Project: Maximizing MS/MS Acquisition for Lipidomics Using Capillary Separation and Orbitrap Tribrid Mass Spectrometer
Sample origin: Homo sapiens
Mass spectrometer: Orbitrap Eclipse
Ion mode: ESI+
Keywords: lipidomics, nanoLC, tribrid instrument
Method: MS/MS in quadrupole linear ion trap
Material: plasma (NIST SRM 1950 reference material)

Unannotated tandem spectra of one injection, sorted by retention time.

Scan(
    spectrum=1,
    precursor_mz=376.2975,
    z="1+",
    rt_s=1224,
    peaks=[
    (81.0140, 43),
    (123.1420, 60),
    (130.0780, 100),
    (262.9571, 26),
    (264.1520, 28),
    (283.2080, 33),
    (320.1580, 79),
    (330.2130, 27),
    (340.3130, 47),
    (341.3091, 29)
]
)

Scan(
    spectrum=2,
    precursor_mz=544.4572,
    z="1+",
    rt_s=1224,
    peaks=[
    (100.1210, 3),
    (102.0800, 100),
    (104.1190, 26),
    (184.0070, 35),
    (485.3080, 5),
    (526.3860, 5)
]
)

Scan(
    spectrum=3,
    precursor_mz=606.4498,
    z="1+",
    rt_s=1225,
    peaks=[
    (85.0710, 5),
    (86.0270, 6),
    (104.1230, 78),
    (128.0560, 7),
    (184.0370, 100),
    (465.2940, 6),
    (588.4600, 20)
]
)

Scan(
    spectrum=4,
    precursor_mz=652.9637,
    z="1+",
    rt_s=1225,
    peaks=[
    (286.3500, 58),
    (314.3281, 31),
    (355.7361, 23),
    (468.8060, 100),
    (510.9280, 64),
    (525.6810, 42),
    (526.0380, 29),
    (552.6340, 24),
    (553.0120, 93),
    (636.2270, 33)
]
)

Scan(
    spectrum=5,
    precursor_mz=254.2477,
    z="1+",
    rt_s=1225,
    peaks=[
    (54.9271, 46),
    (56.9831, 53),
    (69.0360, 91),
    (81.0390, 36),
    (83.0760, 100),
    (95.0960, 36),
    (97.1090, 86),
    (111.0820, 31),
    (114.1240, 31),
    (135.1591, 33)
]
)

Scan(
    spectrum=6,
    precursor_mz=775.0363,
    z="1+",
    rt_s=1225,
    peaks=[
    (311.2740, 44),
    (383.6551, 37),
    (425.6750, 47),
    (468.0200, 31),
    (510.0070, 90),
    (513.7631, 63),
    (541.8420, 83),
    (577.9520, 88),
    (605.0310, 63),
    (715.0330, 100)
]
)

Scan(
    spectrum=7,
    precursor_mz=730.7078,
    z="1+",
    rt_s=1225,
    peaks=[
    (109.0481, 9),
    (184.0140, 53),
    (339.1760, 8),
    (340.1770, 16),
    (369.1941, 11),
    (393.3250, 100),
    (400.0840, 12),
    (414.4101, 13),
    (549.1741, 10),
    (721.8221, 9)
]
)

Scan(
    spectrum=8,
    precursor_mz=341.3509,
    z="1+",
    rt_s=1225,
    peaks=[
    (54.9180, 17),
    (56.9610, 29),
    (71.1031, 16),
    (73.0030, 13),
    (85.1210, 12),
    (91.0571, 12),
    (95.0960, 14),
    (97.1001, 12),
    (99.0530, 100),
    (341.3540, 97)
]
)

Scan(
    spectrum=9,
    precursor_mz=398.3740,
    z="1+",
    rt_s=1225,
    peaks=[
    (57.0361, 67),
    (59.9430, 100),
    (69.0120, 58),
    (71.0860, 59),
    (83.0051, 54),
    (85.0590, 53),
    (95.0210, 47),
    (128.0400, 54),
    (338.2740, 61),
    (370.8520, 37)
]
)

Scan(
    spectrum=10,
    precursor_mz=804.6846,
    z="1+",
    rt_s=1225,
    peaks=[
    (184.0611, 39),
    (282.1930, 7),
    (360.2200, 5),
    (383.3560, 6),
    (384.1970, 9),
    (406.4410, 11),
    (407.3400, 10),
    (465.3950, 59),
    (466.3480, 99),
    (467.3611, 100)
]
)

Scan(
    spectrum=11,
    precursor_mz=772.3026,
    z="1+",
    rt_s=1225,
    peaks=[
    (69.0221, 16),
    (97.1160, 15),
    (184.0640, 44),
    (225.0590, 11),
    (239.0741, 13),
    (294.2520, 21),
    (299.0161, 11),
    (490.0550, 100),
    (533.7500, 14),
    (534.1290, 19)
]
)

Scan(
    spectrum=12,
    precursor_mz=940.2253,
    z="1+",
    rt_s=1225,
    peaks=[
    (356.7480, 27),
    (384.7331, 49),
    (412.7990, 79),
    (427.8840, 36),
    (454.8100, 37),
    (483.7470, 19),
    (496.8070, 48),
    (511.7990, 63),
    (538.9641, 79),
    (620.8821, 100)
]
)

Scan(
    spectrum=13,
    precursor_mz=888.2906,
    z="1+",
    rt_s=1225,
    peaks=[
    (81.0520, 13),
    (83.0630, 15),
    (95.1161, 24),
    (97.0411, 14),
    (109.0461, 20),
    (111.1330, 8),
    (123.1290, 9),
    (249.2630, 9),
    (267.3210, 6),
    (310.2401, 100)
]
)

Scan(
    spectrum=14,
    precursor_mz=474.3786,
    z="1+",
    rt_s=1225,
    peaks=[
    (159.1030, 6),
    (245.1181, 4),
    (250.2090, 4),
    (305.1561, 15),
    (306.1030, 39),
    (361.1760, 45),
    (362.2111, 100),
    (397.1700, 5),
    (418.2851, 35),
    (439.2500, 5)
]
)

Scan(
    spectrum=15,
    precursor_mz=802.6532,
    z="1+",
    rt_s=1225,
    peaks=[
    (184.0390, 57),
    (282.2790, 7),
    (383.3250, 8),
    (384.3310, 11),
    (406.3760, 9),
    (407.2860, 9),
    (465.3990, 56),
    (466.3990, 100),
    (467.3590, 97),
    (621.5750, 8)
]
)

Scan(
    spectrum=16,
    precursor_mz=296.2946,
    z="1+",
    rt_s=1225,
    peaks=[
    (56.9381, 78),
    (68.9430, 88),
    (71.0890, 41),
    (83.0630, 91),
    (95.0070, 50),
    (97.1220, 91),
    (111.1180, 53),
    (149.1100, 47),
    (226.0331, 100),
    (261.2590, 54)
]
)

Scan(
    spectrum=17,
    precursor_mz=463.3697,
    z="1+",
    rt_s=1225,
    peaks=[
    (158.9540, 44),
    (160.0240, 36),
    (161.0381, 46),
    (162.0181, 14),
    (359.0530, 12),
    (359.9810, 40),
    (384.3750, 24),
    (385.3160, 23),
    (386.3210, 100),
    (430.0850, 13)
]
)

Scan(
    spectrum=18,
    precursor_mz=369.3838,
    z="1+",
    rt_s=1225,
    peaks=[
    (56.9931, 9),
    (72.9850, 12),
    (95.0850, 11),
    (149.0320, 100),
    (167.0430, 83),
    (281.0180, 24),
    (298.9940, 98),
    (312.2910, 8),
    (327.1681, 42),
    (355.6870, 8)
]
)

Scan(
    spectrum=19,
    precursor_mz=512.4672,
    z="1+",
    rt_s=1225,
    peaks=[
    (84.9930, 10),
    (401.2640, 19),
    (457.3730, 100)
]
)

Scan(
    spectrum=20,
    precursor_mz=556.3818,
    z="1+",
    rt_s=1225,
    peaks=[
    (68.9960, 10),
    (83.1161, 17),
    (109.0381, 13),
    (114.0431, 18),
    (123.0690, 10),
    (125.0940, 9),
    (135.0540, 11),
    (283.1801, 10),
    (321.3490, 38),
    (338.3781, 100)
]
)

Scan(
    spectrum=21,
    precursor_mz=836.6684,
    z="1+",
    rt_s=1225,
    peaks=[
    (184.0430, 11),
    (330.9600, 4),
    (331.2910, 8),
    (387.2340, 78),
    (443.3100, 100),
    (499.3191, 49)
]
)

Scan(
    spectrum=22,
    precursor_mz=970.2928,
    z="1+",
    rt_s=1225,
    peaks=[
    (354.9410, 35),
    (382.8110, 68),
    (397.7041, 50),
    (424.7740, 100),
    (466.8030, 59),
    (550.8101, 38),
    (694.1920, 47),
    (698.1780, 24),
    (736.2930, 26),
    (754.2430, 57)
]
)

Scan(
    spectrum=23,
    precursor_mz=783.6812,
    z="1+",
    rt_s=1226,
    peaks=[
    (184.0211, 100),
    (185.0361, 19),
    (299.2370, 26),
    (312.2470, 25),
    (338.3481, 14),
    (339.3240, 21),
    (368.3181, 69),
    (466.4820, 44),
    (594.5260, 71),
    (650.5931, 19)
]
)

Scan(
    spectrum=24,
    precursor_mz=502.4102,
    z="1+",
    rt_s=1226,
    peaks=[
    (59.9460, 100),
    (88.0601, 36),
    (119.1400, 15),
    (133.1431, 18),
    (308.2461, 24),
    (334.1180, 16),
    (361.1861, 30),
    (389.3900, 21),
    (390.1820, 81),
    (446.2791, 35)
]
)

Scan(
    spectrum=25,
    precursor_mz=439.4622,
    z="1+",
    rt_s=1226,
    peaks=[
    (56.9670, 22),
    (71.0270, 12),
    (85.1120, 34),
    (271.1241, 20),
    (327.1530, 30),
    (341.2630, 11),
    (355.2541, 11),
    (379.2900, 48),
    (383.2591, 100),
    (421.3530, 9)
]
)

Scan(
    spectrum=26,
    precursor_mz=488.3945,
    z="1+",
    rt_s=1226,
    peaks=[
    (74.0100, 5),
    (97.1030, 3),
    (119.0330, 7),
    (157.0940, 5),
    (375.2420, 10),
    (376.2321, 21),
    (431.1840, 13),
    (431.5261, 5),
    (432.2900, 100)
]
)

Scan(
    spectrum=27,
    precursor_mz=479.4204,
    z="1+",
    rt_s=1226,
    peaks=[
    (88.0581, 19),
    (111.1000, 3),
    (142.0840, 100),
    (143.0101, 81),
    (144.0591, 28),
    (340.3100, 4),
    (365.2130, 6),
    (421.2180, 68),
    (421.6630, 13),
    (425.1980, 4)
]
)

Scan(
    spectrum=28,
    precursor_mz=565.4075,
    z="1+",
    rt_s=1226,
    peaks=[
    (68.9690, 5),
    (95.0520, 5),
    (129.0141, 6),
    (197.1220, 5),
    (252.9570, 6),
    (353.2111, 34),
    (409.3441, 55),
    (424.3621, 5),
    (453.2420, 5),
    (509.3481, 100)
]
)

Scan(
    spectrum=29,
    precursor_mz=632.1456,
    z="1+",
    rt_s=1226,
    peaks=[
    (69.0861, 50),
    (73.9960, 7),
    (111.0870, 7),
    (128.1020, 10),
    (153.9451, 9),
    (172.0701, 9),
    (184.0641, 9),
    (490.1100, 100),
    (534.0110, 29),
    (588.2220, 9)
]
)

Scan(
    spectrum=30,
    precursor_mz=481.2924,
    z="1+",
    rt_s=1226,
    peaks=[
    (89.0291, 35),
    (123.1331, 24),
    (133.1200, 23),
    (142.0941, 80),
    (143.0590, 47),
    (143.9641, 26),
    (184.0750, 47),
    (283.1580, 29),
    (341.3481, 38),
    (422.3420, 100)
]
)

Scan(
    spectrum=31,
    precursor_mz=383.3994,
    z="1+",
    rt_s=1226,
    peaks=[
    (56.9271, 3),
    (70.9581, 3),
    (94.8941, 2),
    (117.1230, 1),
    (137.1821, 9),
    (179.2280, 1),
    (249.2570, 5),
    (267.3210, 22),
    (285.3040, 5),
    (383.3990, 100)
]
)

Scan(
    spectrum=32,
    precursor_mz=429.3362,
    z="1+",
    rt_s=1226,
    peaks=[
    (73.0110, 39),
    (91.0191, 30),
    (140.1160, 30),
    (165.0530, 43),
    (167.0060, 61),
    (203.0800, 73),
    (204.1550, 81),
    (205.0930, 52),
    (359.0530, 100),
    (429.3361, 68)
]
)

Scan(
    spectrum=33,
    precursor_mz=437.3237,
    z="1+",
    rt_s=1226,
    peaks=[
    (56.9440, 6),
    (69.0191, 5),
    (81.0530, 7),
    (83.0741, 7),
    (95.0500, 5),
    (97.0451, 5),
    (109.0780, 5),
    (377.3011, 33),
    (381.3271, 100),
    (419.5140, 5)
]
)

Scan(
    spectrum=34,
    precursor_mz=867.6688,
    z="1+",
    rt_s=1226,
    peaks=[
    (87.0440, 9),
    (123.1400, 10),
    (183.9690, 9),
    (216.0851, 15),
    (217.2311, 11),
    (275.1340, 5),
    (441.3161, 9),
    (449.4080, 100),
    (684.5961, 10),
    (808.5480, 5)
]
)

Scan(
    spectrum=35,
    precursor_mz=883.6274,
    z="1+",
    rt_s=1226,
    peaks=[
    (184.0121, 24),
    (441.0630, 61),
    (441.4150, 100),
    (442.3650, 83),
    (443.1971, 15),
    (443.5000, 23),
    (466.3280, 13),
    (467.3241, 23),
    (485.1840, 13),
    (668.9970, 14)
]
)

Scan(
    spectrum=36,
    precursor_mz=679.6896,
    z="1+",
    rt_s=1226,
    peaks=[
    (95.0560, 24),
    (184.1261, 50),
    (304.2941, 23),
    (306.2320, 25),
    (322.3420, 21),
    (323.1940, 31),
    (339.3620, 97),
    (340.3340, 89),
    (341.2791, 100),
    (661.5800, 26)
]
)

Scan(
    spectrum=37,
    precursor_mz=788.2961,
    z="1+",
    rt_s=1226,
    peaks=[
    (69.0261, 15),
    (83.0000, 18),
    (97.0090, 18),
    (184.0340, 27),
    (268.1950, 35),
    (294.2841, 35),
    (311.2700, 19),
    (490.0490, 100),
    (533.9941, 50),
    (772.3391, 39)
]
)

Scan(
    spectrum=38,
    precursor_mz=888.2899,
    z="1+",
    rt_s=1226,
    peaks=[
    (81.0580, 21),
    (82.0920, 7),
    (83.0411, 16),
    (95.0920, 27),
    (96.0650, 8),
    (97.0780, 20),
    (109.0940, 21),
    (123.1110, 10),
    (310.3050, 63),
    (311.2801, 100)
]
)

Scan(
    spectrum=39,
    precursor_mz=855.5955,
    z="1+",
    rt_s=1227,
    peaks=[
    (85.9630, 10),
    (133.1711, 10),
    (184.0170, 100),
    (184.9680, 15),
    (269.3250, 10),
    (403.3940, 10),
    (413.3180, 98),
    (427.1160, 13),
    (441.2010, 23),
    (699.2860, 10)
]
)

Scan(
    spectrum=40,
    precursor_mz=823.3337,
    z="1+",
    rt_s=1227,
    peaks=[
    (80.9810, 11),
    (86.0200, 5),
    (122.9090, 6),
    (165.9921, 6),
    (184.0830, 100),
    (185.1830, 9),
    (490.1741, 11),
    (534.0870, 5),
    (623.4930, 5),
    (640.3140, 7)
]
)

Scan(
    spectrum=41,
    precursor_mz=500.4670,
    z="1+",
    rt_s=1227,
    peaks=[
    (74.0760, 4),
    (186.1790, 3),
    (331.1660, 9),
    (332.1440, 16),
    (387.2500, 34),
    (388.2630, 100),
    (443.2450, 11),
    (444.3030, 74)
]
)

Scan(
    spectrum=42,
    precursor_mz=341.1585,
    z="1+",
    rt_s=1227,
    peaks=[
    (54.9031, 19),
    (57.0080, 37),
    (71.0530, 28),
    (73.0240, 50),
    (81.0370, 18),
    (83.0750, 18),
    (85.1110, 18),
    (91.0370, 43),
    (95.1010, 20),
    (98.9781, 100)
]
)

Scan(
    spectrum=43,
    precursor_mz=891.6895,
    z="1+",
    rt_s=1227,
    peaks=[
    (101.9790, 14),
    (111.1270, 14),
    (287.1641, 12),
    (295.3221, 10),
    (449.3281, 100),
    (449.6520, 34),
    (511.3950, 10),
    (544.4141, 11),
    (590.1400, 10),
    (635.1440, 14)
]
)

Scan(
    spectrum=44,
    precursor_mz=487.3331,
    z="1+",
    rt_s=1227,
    peaks=[
    (74.0900, 4),
    (119.0520, 5),
    (157.1521, 3),
    (327.2600, 4),
    (347.2411, 6),
    (347.6820, 3),
    (375.2470, 16),
    (376.2130, 36),
    (431.2961, 20),
    (432.3040, 100)
]
)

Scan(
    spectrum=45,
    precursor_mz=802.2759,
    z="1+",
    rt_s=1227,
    peaks=[
    (95.1040, 10),
    (109.0141, 7),
    (184.1120, 9),
    (263.2570, 63),
    (264.2140, 100),
    (281.2440, 45),
    (282.2040, 71),
    (465.3830, 58),
    (466.3260, 77),
    (785.2290, 9)
]
)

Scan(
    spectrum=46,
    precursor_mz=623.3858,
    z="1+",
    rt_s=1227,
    peaks=[
    (399.1740, 14),
    (455.2321, 59),
    (511.2640, 100),
    (567.3600, 34)
]
)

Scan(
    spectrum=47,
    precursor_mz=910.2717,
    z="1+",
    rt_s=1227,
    peaks=[
    (354.8051, 100),
    (382.7881, 86),
    (397.7580, 22),
    (424.7641, 72),
    (466.7250, 59),
    (508.7461, 18),
    (509.0640, 21),
    (527.8771, 21),
    (652.0220, 24),
    (694.0000, 18)
]
)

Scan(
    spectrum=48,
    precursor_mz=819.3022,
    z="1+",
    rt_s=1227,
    peaks=[
    (80.8910, 4),
    (109.0601, 6),
    (123.0671, 5),
    (184.0271, 26),
    (185.1471, 5),
    (251.1131, 6),
    (263.2291, 97),
    (281.2560, 100),
    (306.2510, 10),
    (784.2790, 15)
]
)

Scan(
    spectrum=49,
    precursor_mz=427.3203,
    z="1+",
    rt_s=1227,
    peaks=[
    (57.0160, 9),
    (69.0671, 4),
    (71.0831, 15),
    (97.1301, 4),
    (121.1531, 13),
    (139.1651, 32),
    (149.1270, 4),
    (165.0760, 17),
    (185.1131, 27),
    (203.0901, 100)
]
)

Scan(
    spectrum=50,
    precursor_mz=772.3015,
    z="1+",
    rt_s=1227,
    peaks=[
    (68.9801, 21),
    (83.0851, 23),
    (97.0520, 20),
    (184.0820, 20),
    (269.2241, 31),
    (295.3020, 18),
    (490.0980, 100),
    (491.1070, 66),
    (533.9030, 19),
    (535.0031, 29)
]
)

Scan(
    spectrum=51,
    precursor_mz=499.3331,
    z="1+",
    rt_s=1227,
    peaks=[
    (159.0560, 8),
    (277.0460, 13),
    (332.1340, 8),
    (333.0860, 22),
    (360.3881, 17),
    (381.3750, 7),
    (388.2970, 26),
    (389.2270, 100),
    (444.3380, 8),
    (445.2860, 47)
]
)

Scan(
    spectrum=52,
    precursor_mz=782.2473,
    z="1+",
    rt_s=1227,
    peaks=[
    (86.0650, 5),
    (97.0400, 5),
    (125.0440, 4),
    (184.1281, 100),
    (321.3281, 5),
    (322.3590, 6),
    (323.2660, 4),
    (338.4170, 12),
    (339.3840, 18),
    (340.2860, 7)
]
)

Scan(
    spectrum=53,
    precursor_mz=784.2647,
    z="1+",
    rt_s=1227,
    peaks=[
    (95.0441, 4),
    (109.1021, 7),
    (184.0771, 16),
    (251.2641, 7),
    (263.2300, 100),
    (263.7491, 3),
    (306.2610, 5),
    (595.4750, 4)
]
)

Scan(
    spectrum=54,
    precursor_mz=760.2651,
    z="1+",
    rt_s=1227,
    peaks=[
    (95.0951, 4),
    (100.0740, 3),
    (184.0500, 9),
    (239.2330, 78),
    (240.2421, 100),
    (282.2191, 8),
    (283.1910, 17)
]
)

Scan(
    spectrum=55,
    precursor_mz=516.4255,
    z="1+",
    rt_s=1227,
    peaks=[
    (74.0171, 100),
    (102.0890, 11),
    (119.1160, 5),
    (387.1730, 4),
    (404.3320, 5),
    (443.2411, 10),
    (459.3210, 4),
    (460.2271, 6),
    (499.4101, 7)
]
)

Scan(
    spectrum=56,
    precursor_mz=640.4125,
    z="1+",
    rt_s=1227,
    peaks=[
    (123.0240, 7),
    (133.1380, 5),
    (387.2090, 20),
    (399.2020, 5),
    (443.2180, 32),
    (455.1850, 32),
    (499.3371, 18),
    (511.2631, 100),
    (567.3511, 78),
    (623.4220, 29)
]
)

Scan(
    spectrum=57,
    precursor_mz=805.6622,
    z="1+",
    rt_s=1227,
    peaks=[
    (184.0531, 100),
    (185.0550, 7),
    (310.3111, 4),
    (465.4120, 3),
    (467.3221, 13),
    (468.3421, 12),
    (805.6510, 27)
]
)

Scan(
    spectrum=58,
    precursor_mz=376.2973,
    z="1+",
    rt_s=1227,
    peaks=[
    (57.0280, 11),
    (81.0100, 4),
    (95.0881, 6),
    (227.1210, 40),
    (241.0970, 7),
    (264.9930, 14),
    (283.1270, 26),
    (289.0370, 9),
    (321.0951, 100),
    (335.1820, 38)
]
)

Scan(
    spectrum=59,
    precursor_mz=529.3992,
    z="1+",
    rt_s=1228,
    peaks=[
    (86.1090, 4),
    (184.0341, 100),
    (346.3400, 3),
    (473.3380, 3),
    (511.4221, 17)
]
)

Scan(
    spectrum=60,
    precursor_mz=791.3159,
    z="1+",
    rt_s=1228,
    peaks=[
    (69.0510, 26),
    (83.0061, 25),
    (97.0910, 25),
    (184.0381, 28),
    (269.2720, 27),
    (490.0530, 100),
    (491.0261, 75),
    (534.0020, 64),
    (534.9930, 45),
    (773.3790, 81)
]
)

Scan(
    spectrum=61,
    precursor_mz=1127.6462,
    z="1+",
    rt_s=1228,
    peaks=[
    (490.0951, 39),
    (533.9540, 30),
    (574.1870, 17),
    (769.7460, 35),
    (772.2520, 100),
    (772.6420, 20),
    (789.7590, 19),
    (798.4560, 22),
    (883.4250, 15),
    (904.9070, 21)
]
)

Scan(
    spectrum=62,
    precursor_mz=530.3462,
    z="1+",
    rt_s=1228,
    peaks=[
    (88.1031, 15),
    (104.1001, 22),
    (156.9980, 10),
    (166.9680, 23),
    (184.0320, 25),
    (184.9830, 11),
    (199.0170, 9),
    (203.0760, 20),
    (217.0271, 100),
    (512.4000, 11)
]
)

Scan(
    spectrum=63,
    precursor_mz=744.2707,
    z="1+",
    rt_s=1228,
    peaks=[
    (69.0011, 17),
    (73.9620, 6),
    (83.1161, 17),
    (97.0751, 16),
    (111.1330, 8),
    (184.0940, 7),
    (240.2861, 29),
    (266.2610, 16),
    (490.0610, 100),
    (534.0671, 28)
]
)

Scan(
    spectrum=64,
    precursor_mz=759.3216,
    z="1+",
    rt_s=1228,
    peaks=[
    (184.0421, 100),
    (185.1070, 16),
    (286.2170, 82),
    (299.0320, 13),
    (300.0720, 8),
    (358.8550, 9),
    (416.0530, 5),
    (422.3180, 11),
    (657.0801, 5),
    (742.2980, 9)
]
)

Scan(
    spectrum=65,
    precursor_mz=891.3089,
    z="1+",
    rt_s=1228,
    peaks=[
    (102.0851, 56),
    (269.2401, 31),
    (294.3021, 65),
    (295.3120, 100),
    (311.3770, 38),
    (353.6710, 29),
    (589.8970, 35),
    (590.2230, 65),
    (590.8460, 40),
    (634.0770, 30)
]
)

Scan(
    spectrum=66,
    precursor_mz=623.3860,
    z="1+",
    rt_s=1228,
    peaks=[
    (221.1071, 27),
    (224.9931, 32),
    (239.0280, 40),
    (295.0901, 25),
    (299.0380, 17),
    (455.2120, 27),
    (456.2780, 59),
    (511.3480, 28),
    (512.3140, 100),
    (568.3630, 47)
]
)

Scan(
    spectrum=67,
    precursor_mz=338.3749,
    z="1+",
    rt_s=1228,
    peaks=[
    (56.0060, 13),
    (68.0120, 15),
    (82.8710, 16),
    (84.0810, 93),
    (254.3210, 17),
    (321.3720, 100)
]
)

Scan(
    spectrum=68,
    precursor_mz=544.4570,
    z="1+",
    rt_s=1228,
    peaks=[
    (103.1320, 8),
    (104.0770, 11),
    (184.0390, 22),
    (227.0840, 11),
    (291.0540, 26),
    (347.2260, 100),
    (403.2491, 41),
    (433.1400, 11),
    (441.2900, 23),
    (489.3390, 22)
]
)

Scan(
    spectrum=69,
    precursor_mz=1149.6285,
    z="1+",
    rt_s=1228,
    peaks=[
    (237.1990, 12),
    (280.2390, 12),
    (369.3150, 23),
    (611.6921, 12),
    (651.3390, 12),
    (693.3190, 12),
    (724.2100, 12),
    (812.2890, 100),
    (812.6510, 22),
    (882.1980, 15)
]
)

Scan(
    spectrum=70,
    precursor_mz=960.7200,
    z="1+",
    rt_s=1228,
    peaks=[
    (104.0680, 3),
    (150.0600, 3),
    (342.9831, 6),
    (455.3000, 42),
    (511.3020, 100),
    (511.8661, 7),
    (567.3190, 73),
    (567.6280, 6),
    (623.2791, 21),
    (623.6440, 17)
]
)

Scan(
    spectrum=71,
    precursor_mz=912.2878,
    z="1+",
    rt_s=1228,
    peaks=[
    (356.7130, 100),
    (384.6971, 74),
    (426.8311, 71),
    (440.7340, 23),
    (468.8430, 50),
    (510.9420, 32),
    (514.9860, 19),
    (654.1270, 26),
    (714.1430, 22),
    (756.1590, 21)
]
)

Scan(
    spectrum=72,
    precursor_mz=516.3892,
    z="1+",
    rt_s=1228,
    peaks=[
    (73.9230, 100),
    (75.0230, 13),
    (102.0691, 16),
    (221.0341, 17),
    (239.1190, 17),
    (387.2910, 15),
    (405.1750, 18),
    (443.2990, 16),
    (444.2980, 18),
    (461.2630, 21)
]
)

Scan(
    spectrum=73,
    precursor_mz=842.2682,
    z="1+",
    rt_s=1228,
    peaks=[
    (124.9340, 7),
    (184.0880, 21),
    (286.2350, 100),
    (291.3361, 22),
    (571.8950, 25),
    (597.9250, 30),
    (600.0770, 10),
    (656.0720, 24),
    (656.4771, 13),
    (824.0820, 9)
]
)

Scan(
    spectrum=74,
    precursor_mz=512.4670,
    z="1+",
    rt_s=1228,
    peaks=[
    (401.2201, 4),
    (402.2491, 17),
    (457.2900, 14),
    (458.3040, 100)
]
)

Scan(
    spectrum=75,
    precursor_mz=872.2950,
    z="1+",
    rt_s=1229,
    peaks=[
    (83.0511, 22),
    (97.1180, 16),
    (111.0950, 8),
    (126.0330, 8),
    (184.1520, 9),
    (268.2831, 17),
    (294.2300, 8),
    (590.0161, 100),
    (633.8801, 18),
    (872.3060, 9)
]
)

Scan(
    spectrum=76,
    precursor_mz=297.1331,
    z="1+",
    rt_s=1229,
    peaks=[
    (54.9730, 50),
    (56.8921, 53),
    (69.0650, 42),
    (73.0350, 33),
    (83.0540, 41),
    (97.1200, 28),
    (133.1150, 32),
    (225.0291, 43),
    (227.0200, 100),
    (280.9540, 30)
]
)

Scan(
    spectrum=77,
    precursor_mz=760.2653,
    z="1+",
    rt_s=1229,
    peaks=[
    (69.0570, 14),
    (83.0810, 18),
    (184.0020, 19),
    (239.1570, 24),
    (240.2711, 71),
    (241.2890, 30),
    (266.3260, 20),
    (490.0630, 100),
    (533.9260, 56),
    (744.3511, 43)
]
)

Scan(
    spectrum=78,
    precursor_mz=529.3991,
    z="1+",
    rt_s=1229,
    peaks=[
    (104.1391, 29),
    (157.0020, 10),
    (166.9691, 22),
    (184.0920, 37),
    (185.0570, 14),
    (187.0070, 9),
    (199.0450, 8),
    (203.0040, 19),
    (216.9940, 100),
    (512.4360, 13)
]
)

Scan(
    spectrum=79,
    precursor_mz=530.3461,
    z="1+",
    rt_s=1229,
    peaks=[
    (104.1310, 17),
    (119.0090, 14),
    (156.8950, 11),
    (166.9460, 17),
    (184.0030, 15),
    (199.0780, 9),
    (203.0330, 21),
    (217.1001, 100),
    (218.1100, 31),
    (513.4440, 19)
]
)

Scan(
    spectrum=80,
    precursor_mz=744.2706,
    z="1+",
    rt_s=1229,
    peaks=[
    (68.9680, 9),
    (83.0571, 10),
    (97.1261, 9),
    (184.1060, 100),
    (241.2590, 7),
    (267.3130, 5),
    (490.0730, 35),
    (490.7930, 7),
    (491.1380, 19),
    (533.9620, 7)
]
)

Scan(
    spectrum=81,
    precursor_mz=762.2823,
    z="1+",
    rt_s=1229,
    peaks=[
    (97.1330, 17),
    (184.0620, 35),
    (241.2200, 31),
    (267.1390, 17),
    (489.9781, 100),
    (490.8830, 20),
    (491.2630, 35),
    (533.8791, 15),
    (646.1450, 15),
    (745.2850, 61)
]
)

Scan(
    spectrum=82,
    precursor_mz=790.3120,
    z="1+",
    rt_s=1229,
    peaks=[
    (81.0760, 9),
    (97.0630, 11),
    (184.0450, 100),
    (455.4190, 13),
    (475.9690, 11),
    (476.3941, 13),
    (489.9751, 12),
    (491.0770, 15),
    (535.0171, 12),
    (774.3030, 24)
]
)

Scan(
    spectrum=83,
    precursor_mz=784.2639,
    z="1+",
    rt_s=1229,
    peaks=[
    (81.1010, 10),
    (95.1021, 13),
    (97.1090, 14),
    (121.0510, 12),
    (135.0771, 9),
    (184.0511, 100),
    (247.2620, 14),
    (264.1860, 9),
    (265.2451, 51),
    (308.3090, 25)
]
)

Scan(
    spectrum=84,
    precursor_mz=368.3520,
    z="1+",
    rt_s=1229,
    peaks=[
    (56.9921, 22),
    (71.0831, 41),
    (73.0061, 100),
    (85.0340, 34),
    (101.1180, 28),
    (102.1170, 25),
    (198.0160, 14),
    (311.2631, 47),
    (350.3590, 11),
    (353.1290, 11)
]
)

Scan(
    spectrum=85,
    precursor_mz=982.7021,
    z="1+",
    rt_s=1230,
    peaks=[
    (104.1250, 5),
    (184.2241, 5),
    (264.8900, 7),
    (485.4051, 5),
    (559.6851, 5),
    (645.0681, 11),
    (645.4290, 100),
    (788.6060, 5),
    (866.2791, 6),
    (965.7210, 34)
]
)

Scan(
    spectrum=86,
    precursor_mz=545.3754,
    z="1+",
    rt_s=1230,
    peaks=[
    (104.1180, 21),
    (111.1050, 16),
    (129.0110, 19),
    (135.1450, 29),
    (184.0301, 21),
    (291.2411, 15),
    (347.1340, 82),
    (403.2380, 34),
    (441.2910, 22),
    (545.3751, 100)
]
)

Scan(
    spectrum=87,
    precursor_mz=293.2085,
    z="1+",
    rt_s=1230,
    peaks=[
    (56.9600, 14),
    (69.0890, 5),
    (71.0650, 13),
    (85.0960, 7),
    (95.0100, 6),
    (101.0630, 28),
    (121.0770, 5),
    (123.0001, 28),
    (148.9980, 100),
    (275.1030, 4)
]
)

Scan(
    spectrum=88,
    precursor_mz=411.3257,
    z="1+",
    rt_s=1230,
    peaks=[
    (56.9630, 63),
    (74.0631, 100),
    (83.0040, 25),
    (95.1070, 19),
    (111.1290, 24),
    (187.0320, 51),
    (243.2240, 37),
    (299.2020, 29),
    (354.2730, 30),
    (355.2860, 60)
]
)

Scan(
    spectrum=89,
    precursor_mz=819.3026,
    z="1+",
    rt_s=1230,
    peaks=[
    (86.0871, 9),
    (95.0770, 5),
    (147.0381, 5),
    (184.1100, 24),
    (263.2090, 8),
    (264.2710, 10),
    (281.0890, 5),
    (368.3521, 16),
    (637.5660, 100),
    (761.5941, 63)
]
)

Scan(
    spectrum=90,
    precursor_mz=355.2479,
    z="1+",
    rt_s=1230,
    peaks=[
    (56.9981, 42),
    (67.0011, 100),
    (71.0331, 20),
    (72.9950, 43),
    (85.0220, 65),
    (91.0110, 35),
    (95.0910, 28),
    (113.1021, 69),
    (131.0721, 17),
    (285.0201, 63)
]
)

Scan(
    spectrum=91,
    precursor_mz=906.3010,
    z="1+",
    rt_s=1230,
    peaks=[
    (80.9990, 7),
    (83.0540, 21),
    (95.1031, 11),
    (111.0840, 9),
    (140.1271, 7),
    (184.1200, 11),
    (240.2460, 17),
    (266.2111, 13),
    (310.1411, 8),
    (590.1041, 100)
]
)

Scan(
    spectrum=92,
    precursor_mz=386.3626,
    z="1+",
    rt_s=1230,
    peaks=[
    (56.9361, 59),
    (70.9871, 46),
    (73.0080, 73),
    (85.0031, 30),
    (115.0370, 38),
    (143.1131, 100),
    (144.0070, 42),
    (224.9641, 27),
    (226.0650, 46),
    (368.4041, 83)
]
)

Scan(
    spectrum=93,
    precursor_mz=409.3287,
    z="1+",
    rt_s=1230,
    peaks=[
    (56.9200, 39),
    (71.0610, 28),
    (83.0290, 23),
    (95.1051, 26),
    (109.1370, 25),
    (228.9921, 100),
    (271.0920, 90),
    (279.2510, 25),
    (353.1140, 49),
    (391.2961, 35)
]
)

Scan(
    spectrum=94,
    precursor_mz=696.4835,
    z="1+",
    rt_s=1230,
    peaks=[
    (95.1000, 8),
    (111.0710, 11),
    (119.0561, 100),
    (121.1391, 9),
    (133.0350, 19),
    (135.1080, 27),
    (247.2560, 18),
    (265.2480, 59),
    (411.3521, 29),
    (545.3920, 12)
]
)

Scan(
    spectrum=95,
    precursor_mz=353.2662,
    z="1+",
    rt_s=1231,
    peaks=[
    (57.0190, 100),
    (68.9730, 55),
    (71.0180, 75),
    (83.1101, 43),
    (95.0531, 45),
    (97.0590, 47),
    (109.0110, 43),
    (241.0450, 89),
    (297.0380, 61),
    (335.2090, 63)
]
)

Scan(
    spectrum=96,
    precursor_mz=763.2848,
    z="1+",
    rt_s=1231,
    peaks=[
    (71.0640, 14),
    (80.8980, 14),
    (114.0800, 18),
    (164.9691, 11),
    (184.0360, 100),
    (203.1561, 16),
    (306.3191, 15),
    (329.2560, 14),
    (330.1980, 25),
    (746.2180, 21)
]
)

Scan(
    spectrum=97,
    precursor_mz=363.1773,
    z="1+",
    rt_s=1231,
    peaks=[
    (56.9601, 56),
    (81.0971, 14),
    (97.0660, 9),
    (123.0451, 11),
    (149.0300, 88),
    (157.1020, 9),
    (195.0960, 16),
    (251.0250, 100),
    (307.1530, 51),
    (345.2461, 16)
]
)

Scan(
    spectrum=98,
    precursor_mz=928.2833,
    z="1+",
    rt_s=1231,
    peaks=[
    (656.9250, 49),
    (670.0490, 51),
    (712.2430, 50),
    (754.1760, 100),
    (767.9700, 74),
    (782.1990, 63),
    (796.0161, 66),
    (810.0341, 51),
    (824.1331, 78),
    (838.3210, 55)
]
)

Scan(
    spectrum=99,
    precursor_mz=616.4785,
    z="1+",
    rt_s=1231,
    peaks=[
    (123.0250, 16),
    (141.0741, 13),
    (142.1431, 26),
    (257.2040, 100),
    (265.3040, 13),
    (381.0791, 55),
    (381.4141, 68),
    (479.3661, 70),
    (581.5010, 14),
    (598.5300, 15)
]
)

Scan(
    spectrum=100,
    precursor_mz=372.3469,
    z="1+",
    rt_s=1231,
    peaks=[
    (67.0760, 86),
    (70.9941, 35),
    (73.0680, 44),
    (85.0670, 47),
    (101.0441, 41),
    (111.1261, 60),
    (113.0790, 100),
    (129.0070, 78),
    (130.0240, 35),
    (285.9091, 46)
]
)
